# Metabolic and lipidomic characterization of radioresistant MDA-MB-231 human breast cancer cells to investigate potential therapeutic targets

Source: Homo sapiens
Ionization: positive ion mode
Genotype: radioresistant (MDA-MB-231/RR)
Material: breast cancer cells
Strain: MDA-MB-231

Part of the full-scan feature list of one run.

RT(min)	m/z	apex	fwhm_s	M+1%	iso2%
0.74	672.2	1.4e4	2	-	-
0.74	631.3	1.2e4	1	-	-
0.75	576.9	2.6e4	1	-	-
0.75	823.2	2.2e4	5	-	-
0.75	894.8	2.1e4	0	-	-
0.75	825.8	1.9e4	3	59	-
0.75	522.8	1.9e4	5	-	-
0.75	623.4	1.7e4	1	-	-
0.75	718.8	1.6e4	1	-	-
0.75	598.8	1.6e4	4	-	-
0.75	838.9	1.6e4	3	-	-
0.75	1069.4	1.6e4	1	102	-
0.75	770.2	1.5e4	1	-	-
0.75	730.6	1.5e4	3	-	-
0.75	898.1	1.4e4	2	-	-
0.75	767.6	1.4e4	1	-	-
0.75	577.3	1.4e4	2	-	-
0.75	504.7	1.3e4	2	-	-
0.75	1044.7	1.3e4	1	-	-
0.75	1019.5	1.2e4	1	-	-
0.75	707.2	1.2e4	1	-	-
0.75	596.0	2.6e4	7	-	-
0.75	734.8	2.2e4	4	-	-
0.75	746.8	1.9e4	1	-	-
0.75	986.5	1.9e4	1	-	-
0.75	744.5	1.8e4	2	64	-
0.75	782.8	1.7e4	2	-	-
0.75	591.1	1.6e4	1	-	-
0.75	837.4	1.5e4	2	-	-
0.75	1033.6	1.5e4	2	-	-
0.75	795.5	1.5e4	2	-	-
0.75	623.6	1.4e4	1	-	-
0.75	606.2	1.3e4	1	-	-
0.75	815.9	2.3e4	2	-	-
0.75	607.0	2.1e4	7	-	-
0.75	774.4	2.1e4	1	-	-
0.75	792.6	1.9e4	6	61	-
0.75	904.2	1.9e4	1	-	-
0.75	596.4	1.8e4	5	-	-
0.75	485.2	1.7e4	5	-	-
0.75	828.4	1.7e4	3	62	-
0.75	687.9	1.7e4	1	-	-
0.75	767.3	1.7e4	3	-	-
0.75	580.8	1.7e4	5	-	-
0.75	825.4	1.6e4	1	69	-
0.75	831.3	1.6e4	4	-	-
0.75	778.4	1.6e4	6	-	-
0.75	794.9	1.6e4	1	-	-
0.75	587.4	1.5e4	1	-	-
0.75	1099.0	1.4e4	1	-	-
0.75	841.1	1.3e4	1	-	-
0.75	1072.7	1.3e4	1	-	-
0.75	841.9	1.3e4	1	-	-
0.75	1055.3	1.2e4	1	-	-
0.75	645.9	1.2e4	1	-	-
0.75	718.5	2.2e4	1	-	-
0.75	685.8	2.0e4	3	-	-
0.75	831.5	1.9e4	3	-	-
0.75	821.4	1.9e4	2	-	-
0.75	627.4	1.8e4	2	-	-
0.75	624.4	1.8e4	1	-	-
0.75	580.4	1.8e4	3	-	-
0.75	747.7	1.6e4	2	-	-
0.75	656.5	1.6e4	1	-	-
0.75	843.4	1.4e4	1	-	-
0.75	768.7	1.4e4	1	-	-
0.75	467.2	1.4e4	1	-	-
0.75	797.6	1.4e4	1	-	-
0.75	533.0	1.4e4	3	-	-
0.75	706.1	1.3e4	1	-	-
0.75	1026.3	1.3e4	3	-	-
0.75	1021.2	1.2e4	1	-	-
0.75	1014.7	1.9e4	2	-	-
0.75	685.3	1.6e4	2	-	-
0.75	1101.1	1.5e4	1	-	-
0.75	821.5	1.2e4	1	-	-
0.77	1011.9	1.8e4	1	-	-
0.77	1012.5	1.7e4	1	-	-
0.77	1012.1	1.5e4	1	-	-
0.78	506.8	1.7e4	1	40	-
0.78	803.0	1.5e4	1	68	-
0.78	801.2	1.4e4	1	-	-
0.78	787.7	1.2e4	0	-	-
0.79	760.6	1.7e4	1	-	-
0.88	786.4	1.8e4	1	-	-
0.88	802.3	1.8e4	1	-	-
0.88	760.6	1.6e4	1	-	-
0.88	788.6	1.5e4	1	46	-
0.88	615.1	1.4e4	1	45	-
0.88	818.7	1.3e4	1	80	-
0.88	610.7	1.2e4	1	-	-
0.88	1010.6	2.2e4	1	-	-
0.88	801.3	2.1e4	1	81	-
0.88	787.2	1.9e4	2	72	-
0.88	787.7	1.7e4	1	62	29
0.88	507.6	1.7e4	1	-	-
0.88	819.0	1.6e4	1	54	-
0.88	804.4	1.5e4	1	-	-
0.88	585.0	1.3e4	1	58	-
0.88	802.6	2.2e4	1	61	-
0.89	800.7	2.2e4	1	67	-
0.89	801.1	2.0e4	1	77	-
0.89	786.8	2.4e4	1	-	-
0.89	800.4	1.6e4	1	-	-
0.89	585.2	1.5e4	1	55	-
0.89	1009.4	1.3e4	1	91	-
0.89	787.4	2.0e4	1	-	-
0.89	762.2	2.5e4	1	47	-
0.89	783.2	2.2e4	1	52	-
0.89	759.3	1.6e4	1	66	-
0.89	508.3	1.3e4	2	-	-
0.90	612.1	2.6e4	1	-	-
0.90	611.7	2.6e4	1	-	-
0.90	627.9	2.6e4	1	46	-
0.90	617.9	2.2e4	1	-	-
0.90	615.3	2.2e4	1	-	-
0.90	596.2	2.1e4	1	-	-
0.90	611.0	2.1e4	1	-	-
0.90	594.3	2.1e4	1	-	-
0.90	593.9	2.0e4	1	-	-
0.90	613.0	1.9e4	1	-	-
0.90	600.0	1.8e4	1	-	-
0.90	629.6	1.7e4	1	63	-
0.90	630.1	1.7e4	1	63	-
0.90	625.8	1.6e4	1	-	-
0.90	601.9	1.5e4	1	52	-
0.90	804.7	1.5e4	1	46	-
0.90	507.8	1.5e4	2	-	-
0.90	708.7	1.5e4	1	53	-
0.90	580.1	1.4e4	2	54	-
0.90	609.1	1.4e4	1	-	-
0.90	647.7	1.4e4	1	-	-
0.90	641.6	1.3e4	1	61	-
0.90	823.3	1.3e4	1	67	-
0.90	823.9	1.3e4	2	69	-
0.90	577.8	1.3e4	1	-	-
0.90	626.8	1.2e4	1	-	-
0.90	648.1	1.2e4	1	-	-
0.90	643.7	1.2e4	1	66	-
0.90	607.9	1.2e4	0	-	-
0.91	802.0	1.8e4	1	-	-
0.91	819.9	1.2e4	1	-	-
0.92	1011.8	2.1e4	1	-	-
0.92	507.1	1.8e4	1	-	-
0.92	801.8	1.4e4	1	-	-
0.92	1013.6	2.7e4	1	56	23
0.92	802.7	2.6e4	1	-	-
0.92	803.6	2.4e4	1	-	-
0.92	789.0	2.3e4	1	-	-
0.92	762.6	2.2e4	1	64	-
0.92	762.1	2.2e4	1	-	-
0.92	789.5	2.1e4	1	79	-
0.92	788.4	2.1e4	1	-	-
0.92	763.0	2.1e4	1	69	-
0.92	761.6	2.0e4	1	-	-
0.92	789.8	2.0e4	1	-	-
0.92	790.2	1.9e4	1	63	-
0.92	787.9	1.9e4	1	-	-
0.92	820.9	1.9e4	1	82	-
0.92	763.4	1.7e4	1	-	-
0.92	821.4	1.7e4	1	53	-
0.92	791.0	1.6e4	1	57	-
0.92	820.1	1.4e4	1	-	-
0.92	820.5	1.4e4	1	-	-
0.92	787.2	1.3e4	1	-	-
0.92	801.0	1.2e4	1	-	-
0.92	898.2	1.2e4	1	-	-
0.92	801.5	1.2e4	1	81	-
0.92	506.7	1.7e4	1	-	-
0.92	803.1	1.6e4	1	68	-
0.92	786.8	1.6e4	1	74	-
0.92	760.6	1.5e4	1	-	-
0.92	786.4	1.4e4	1	-	-
0.92	800.5	1.3e4	1	-	-
0.92	613.2	1.2e4	1	-	-
0.92	609.3	1.2e4	1	-	-
0.94	760.7	2.1e4	0	-	-
0.95	805.8	2.5e4	1	58	-
0.95	788.9	2.2e4	1	-	-
0.95	763.2	2.2e4	1	72	-
0.95	762.1	2.2e4	1	-	-
0.95	789.8	2.1e4	1	69	-
0.95	789.4	2.1e4	0	75	-
0.95	820.8	2.0e4	1	69	-
0.95	790.2	2.0e4	1	74	-
0.95	762.8	2.0e4	1	-	-
0.95	821.3	1.9e4	1	47	-
0.95	762.5	1.9e4	1	-	-
0.95	820.4	1.9e4	2	41	-
0.95	806.6	1.8e4	1	-	-
0.95	761.5	1.8e4	2	-	-
0.95	897.7	1.5e4	1	-	-
0.95	790.9	1.5e4	1	-	-
0.95	1014.4	1.4e4	0	-	-
0.95	732.6	2.6e4	2	55	-
0.95	609.3	2.4e4	1	-	-
0.95	592.9	2.4e4	1	-	-
0.95	594.7	2.2e4	2	-	-
0.95	608.6	2.0e4	2	-	-
0.95	584.9	1.9e4	1	-	-
0.95	592.6	1.9e4	2	-	-
0.95	610.4	1.8e4	1	-	-
0.95	832.7	1.8e4	1	81	-
0.95	687.1	1.8e4	1	68	-
0.95	800.4	1.7e4	2	-	-
0.95	594.2	1.7e4	1	-	-
0.95	609.9	1.7e4	1	-	-
0.95	591.9	1.6e4	1	-	-
0.95	685.1	1.6e4	1	69	-
0.95	627.0	1.5e4	1	59	-
0.95	595.7	1.5e4	1	-	-
0.95	626.1	1.5e4	1	-	-
0.95	596.0	1.5e4	1	-	-
0.95	816.1	1.5e4	1	-	-
0.95	685.7	1.5e4	1	-	-
0.95	686.0	1.5e4	1	-	-
0.95	799.6	1.5e4	1	-	-
0.95	818.2	1.5e4	2	-	-
0.95	584.5	1.4e4	1	-	-
0.95	824.8	1.4e4	1	48	-
0.95	833.1	1.4e4	2	80	-
0.95	631.0	1.4e4	1	51	-
0.95	800.0	1.4e4	2	-	-
0.95	817.4	1.4e4	2	-	-
0.95	831.7	1.4e4	1	-	-
0.95	834.8	1.4e4	1	73	-
0.95	522.4	1.4e4	1	-	-
0.95	598.8	1.4e4	1	-	-
0.95	627.4	1.4e4	2	47	-
0.95	896.7	1.4e4	1	-	-
0.95	563.2	1.4e4	2	-	-
0.95	758.9	1.4e4	2	-	-
0.95	706.4	1.3e4	1	62	-
0.95	816.9	1.3e4	2	74	-
0.95	578.5	1.3e4	2	-	-
0.95	1009.7	1.3e4	2	-	-
0.95	640.6	1.3e4	1	66	-
0.95	701.5	1.3e4	1	49	-
0.95	816.4	1.3e4	1	-	-
0.95	734.4	1.3e4	1	71	-
0.95	576.8	1.3e4	2	-	-
0.95	623.7	1.3e4	1	-	-
0.95	733.4	1.3e4	1	-	-
0.95	780.1	1.3e4	1	70	-
0.95	686.5	1.3e4	1	68	-
0.95	798.2	1.3e4	1	76	-
0.95	624.8	1.2e4	1	-	-
0.95	774.7	1.2e4	2	-	-
0.95	625.0	1.2e4	2	-	-
0.96	585.1	2.2e4	2	54	-
0.96	895.3	1.9e4	1	87	-
0.96	788.0	2.6e4	2	-	-
0.96	1009.5	2.1e4	1	94	-
0.96	896.0	2.0e4	2	42	-
0.96	532.3	1.9e4	1	-	-
0.96	610.1	1.6e4	1	-	-
0.96	818.6	1.6e4	2	-	-
0.96	720.3	1.4e4	2	52	-
0.96	817.1	1.4e4	1	71	-
0.96	785.0	1.3e4	2	64	-
0.96	1036.6	1.3e4	1	76	-
0.96	897.0	1.3e4	2	58	-
0.96	815.4	1.3e4	2	-	-
0.96	1036.3	1.3e4	1	78	-
0.96	625.4	1.3e4	1	-	-
0.96	797.3	1.3e4	1	-	-
0.96	1008.9	1.2e4	1	-	-
0.96	586.0	1.8e4	1	-	-
0.97	801.3	2.5e4	1	-	-
0.97	608.8	1.7e4	1	-	-
0.97	820.1	1.4e4	1	-	-
0.97	610.7	1.7e4	2	-	-
0.97	895.7	1.7e4	2	-	-
0.97	578.9	1.3e4	2	41	-
0.97	595.1	1.2e4	2	-	-
0.97	611.1	2.5e4	1	-	-
0.97	732.9	2.5e4	2	-	-
0.97	595.4	2.4e4	1	-	-
0.97	804.3	2.4e4	1	50	-
0.97	609.5	2.3e4	1	-	-
0.97	611.7	2.1e4	1	-	-
0.97	579.4	1.8e4	1	52	-
0.97	759.0	1.7e4	1	-	-
0.97	758.6	1.7e4	2	-	-
0.97	585.5	1.7e4	1	-	-
0.97	615.6	1.6e4	1	-	-
0.97	782.9	1.6e4	2	58	-
0.97	613.4	1.6e4	1	-	-
0.97	612.5	1.6e4	2	-	-
0.97	593.7	1.6e4	2	-	-
0.97	759.8	1.4e4	1	-	-
0.97	721.1	1.4e4	1	-	-
0.97	720.7	1.4e4	1	-	-
0.97	734.8	1.3e4	1	-	-
0.97	746.9	1.3e4	1	46	-
0.97	703.8	1.3e4	2	-	-
0.97	705.0	1.3e4	1	-	-
0.98	615.1	1.4e4	1	-	-
0.98	1011.4	1.2e4	1	85	-
0.99	787.0	2.6e4	1	73	-
0.99	760.6	2.5e4	1	37	20
0.99	802.4	2.4e4	1	-	-
0.99	803.6	2.3e4	1	-	-
0.99	800.6	2.2e4	0	75	-
0.99	800.9	1.9e4	0	-	-
0.99	801.4	1.7e4	0	-	-
0.99	608.6	1.5e4	1	-	-
0.99	818.7	1.4e4	0	71	-
0.99	613.0	1.4e4	0	-	-
0.99	592.5	1.4e4	1	62	-
0.99	788.6	1.3e4	0	-	-
0.99	585.1	1.2e4	1	-	-
0.99	626.9	1.2e4	1	26	-
0.99	616.0	1.2e4	1	-	-
0.99	824.5	1.2e4	0	-	-
1.01	787.5	2.3e4	1	-	-
1.01	803.6	2.1e4	0	-	-
1.01	595.0	2.0e4	1	50	-
1.01	610.9	1.9e4	1	-	-
1.01	593.0	1.5e4	1	-	-
1.01	789.0	1.5e4	1	-	-
1.01	1012.6	1.4e4	1	-	-
1.01	579.1	1.4e4	1	-	-
1.01	576.9	1.2e4	1	-	-
1.01	610.6	1.2e4	1	-	-
1.01	609.0	1.2e4	1	-	-
1.02	1011.9	2.4e4	0	84	-
1.02	800.8	2.2e4	1	-	-
1.02	804.2	2.1e4	0	-	-
1.02	1010.7	2.1e4	1	-	-
1.02	819.3	1.9e4	1	-	-
1.02	760.6	1.9e4	0	-	-
1.02	804.6	1.6e4	0	-	-
1.02	815.0	1.3e4	1	-	-
1.02	783.2	2.1e4	1	53	-
1.02	789.1	1.7e4	0	-	-
1.02	721.2	1.5e4	1	-	-
1.02	769.2	1.3e4	1	-	-
1.03	805.1	1.2e4	1	-	-
1.03	746.7	2.0e4	2	58	-
1.03	703.6	1.7e4	2	70	-
1.03	612.5	1.6e4	1	-	-
1.03	797.8	1.6e4	2	-	-
1.03	758.3	1.6e4	2	-	-
1.03	593.2	1.6e4	2	-	-
1.03	592.7	1.6e4	1	-	-
1.03	789.5	1.6e4	3	-	-
1.03	703.2	1.5e4	2	59	-
1.03	782.8	1.5e4	2	-	-
1.03	1040.9	1.5e4	1	-	-
1.03	754.4	1.4e4	1	-	-
1.03	595.7	1.4e4	1	-	-
1.04	800.1	2.3e4	2	-	-
1.04	1010.4	2.3e4	1	-	-
1.04	610.4	2.3e4	1	-	-
1.04	608.7	2.2e4	1	-	-
1.04	820.0	2.2e4	1	66	-
1.04	895.5	2.2e4	1	-	-
1.04	762.3	2.1e4	1	40	-
1.04	627.0	2.1e4	1	43	-
1.04	609.7	2.1e4	1	-	-
1.04	895.2	2.0e4	1	78	-
1.04	610.1	2.0e4	2	-	-
1.04	785.7	1.9e4	1	-	-
1.04	816.9	1.8e4	1	81	-
1.04	734.5	1.8e4	2	48	-
1.04	822.5	1.8e4	1	73	-
1.04	732.3	1.8e4	2	-	-
1.04	594.2	1.7e4	1	-	-
1.04	758.1	1.7e4	1	-	-
1.04	532.0	1.7e4	1	-	-
1.04	825.3	1.7e4	1	74	-
1.04	607.7	1.7e4	1	-	-
1.04	613.0	1.7e4	1	-	-
1.04	624.8	1.6e4	1	-	-
1.04	1036.0	1.6e4	2	-	-
1.04	684.8	1.6e4	1	-	-
1.04	576.7	1.6e4	1	-	-
1.04	795.9	1.5e4	1	-	-
1.04	810.5	1.5e4	1	71	-
1.04	768.4	1.5e4	1	-	-
1.04	815.3	1.5e4	1	-	-
1.04	641.2	1.5e4	1	56	-
1.04	799.0	1.5e4	1	-	-
1.04	832.4	1.5e4	1	-	-
1.04	578.8	1.5e4	1	-	-
1.04	831.4	1.5e4	1	81	-
1.04	624.6	1.5e4	2	-	-
1.04	596.0	1.5e4	1	-	-
1.04	777.0	1.4e4	1	56	-
1.04	799.3	1.4e4	1	-	-
1.04	1008.8	1.4e4	1	98	-
1.04	615.0	1.4e4	2	-	-
1.04	834.8	1.4e4	1	78	-
1.04	759.2	1.4e4	1	-	-
1.04	835.1	1.4e4	1	79	-
1.04	1008.4	1.4e4	2	-	-
1.04	796.5	1.4e4	1	79	-
1.04	774.7	1.4e4	2	-	-
1.04	623.3	1.4e4	1	-	-
